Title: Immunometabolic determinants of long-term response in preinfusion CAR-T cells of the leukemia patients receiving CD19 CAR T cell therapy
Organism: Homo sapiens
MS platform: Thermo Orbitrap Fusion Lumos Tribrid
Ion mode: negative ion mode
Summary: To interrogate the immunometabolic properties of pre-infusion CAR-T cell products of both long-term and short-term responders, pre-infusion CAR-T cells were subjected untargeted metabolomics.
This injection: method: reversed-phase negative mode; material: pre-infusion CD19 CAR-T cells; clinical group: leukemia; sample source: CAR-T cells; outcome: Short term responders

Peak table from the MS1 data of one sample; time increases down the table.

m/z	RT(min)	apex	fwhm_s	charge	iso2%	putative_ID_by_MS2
165.075	4.20	1.5e6	3	1	-
431.082	4.20	1.3e6	3	1	33
476.080	4.20	5.2e5	4	1	4
190.929	4.36	5.8e5	16	1	-
207.931	4.37	5.5e5	16	1	7
112.986	4.39	4.6e5	19	-	-	C2F3O2-
235.926	4.44	1.6e6	16	1	2
151.071	4.50	1.4e8	3	1	1
150.068	4.50	6.2e6	3	-	-
106.078	4.50	4.6e6	3	-	-
356.061	4.50	4.2e6	3	-	-
173.053	4.50	3.5e6	5	-	-
357.068	4.50	1.0e6	3	-	-
250.996	4.50	9.7e5	5	1	-
530.120	4.50	7.0e5	3	1	4
379.050	4.50	5.5e5	5	1	25
347.113	4.51	6.7e5	5	-	-
325.131	4.51	6.4e5	3	-	-
202.090	4.51	5.1e5	5	-	-
341.096	4.51	4.5e5	3	-	-
275.936	4.52	5.6e5	5	-	-
295.993	4.54	8.9e5	6	1	-
206.101	4.58	1.4e6	4	1	-
190.929	4.70	5.3e5	103	-	-
166.133	4.71	7.9e5	3	1	-
112.986	4.74	4.9e5	26	-	-	C2F3O2-
235.926	4.76	1.5e6	102	-	-
207.931	4.76	4.8e5	86	-	-
116.929	4.94	1.1e6	13	-	-
112.986	5.29	5.3e5	26	-	-	C2F3O2-
116.929	5.37	9.8e5	30	-	-
173.082	5.42	6.9e5	3	1	-	Suberic acid, C8H14O4 [M-H]-
207.085	5.59	3.9e6	3	1	-
245.093	5.68	1.7e6	3	1	-	N-Acetyltryptophan, C13H14N2O3 [M-H]-
171.067	5.69	5.4e5	5	1	-	C8H11O4-
112.986	5.84	7.9e5	30	-	-	C2F3O2-
187.098	5.89	1.5e6	3	1	-	C9H15O4-
116.929	5.90	8.9e5	19	-	-
134.047	5.94	1.2e6	85	-	-	Adenine, C5H5N5 [M-H]-
112.986	5.94	8.3e5	19	-	-	C2F3O2-
138.020	6.30	7.3e5	14	1	-
201.115	6.33	6.2e5	4	-	-	C10H17O4-
345.156	6.51	8.5e5	3	1	-	C16H25O8-
291.008	6.69	4.4e5	41	-	-
228.991	6.72	4.4e5	14	-	-
215.129	6.73	7.4e5	3	1	-	C11H19O4-
202.090	6.85	5.0e5	10	-	-
242.176	6.87	1.8e6	3	1	-	C13H24NO3-
202.090	6.90	5.6e5	11	-	-
152.036	6.93	4.8e5	5	1	-
279.008	7.02	6.1e5	5	1	-
229.145	7.10	7.4e5	3	1	-
246.981	7.12	6.0e5	6	1	-
208.061	7.17	4.8e5	3	1	-
264.992	7.19	1.1e6	6	1	-
218.989	7.19	4.6e5	6	-	-
296.998	7.24	7.4e5	4	1	-
134.048	7.29	1.1e6	100	-	-	Adenine, C5H5N5 [M-H]-
202.090	7.34	9.5e5	14	-	-
278.988	7.35	4.8e5	7	-	-
207.102	7.38	4.4e5	3	-	-
243.160	7.44	7.5e5	3	1	-	C13H23O4-
193.088	7.45	1.4e6	3	1	-	C11H13O3-
240.991	7.45	9.9e5	3	1	-
211.036	7.48	4.6e5	3	-	-
256.986	7.50	1.2e6	3	1	35
253.047	7.54	8.8e5	3	1	-
355.021	7.55	4.5e5	52	1	-
356.999	7.59	4.5e5	64	1	-
320.998	7.59	4.5e5	30	1	-
300.992	7.59	4.7e5	48	-	-
202.058	7.61	6.9e5	5	-	-
202.061	7.63	7.1e5	18	-	-
314.989	7.64	5.2e5	5	-	-
202.090	7.68	1.4e6	5	-	-
274.977	7.68	7.9e5	3	-	-
202.058	7.72	6.0e5	2	-	-
305.004	7.76	5.2e5	39	-	-
202.090	7.77	1.6e6	5	-	-
257.176	7.77	4.3e5	3	-	-
293.176	7.77	6.1e5	3	1	-
202.064	7.79	1.6e6	25	-	-
341.005	7.80	5.6e5	62	1	-
247.000	7.82	4.9e5	45	-	-	C8H2F7O-
374.246	7.85	1.3e6	3	1	-
202.090	7.86	2.1e6	9	-	-
373.011	7.88	6.3e5	54	-	-
322.995	7.95	4.8e5	35	-	-
202.058	7.95	7.7e5	10	-	-
256.022	8.01	4.7e5	7	-	-
298.944	8.02	3.4e6	5	1	4
202.064	8.02	2.0e6	10	-	-
239.129	8.02	1.5e6	3	1	-	C13H19O4-
195.140	8.02	1.2e6	3	1	-
405.017	8.03	5.7e5	50	-	-
358.995	8.03	5.0e5	53	-	-
355.001	8.04	4.6e5	36	-	-
202.090	8.07	2.3e6	10	-	-
431.185	8.07	8.9e5	3	1	-
202.056	8.07	8.3e5	9	-	-
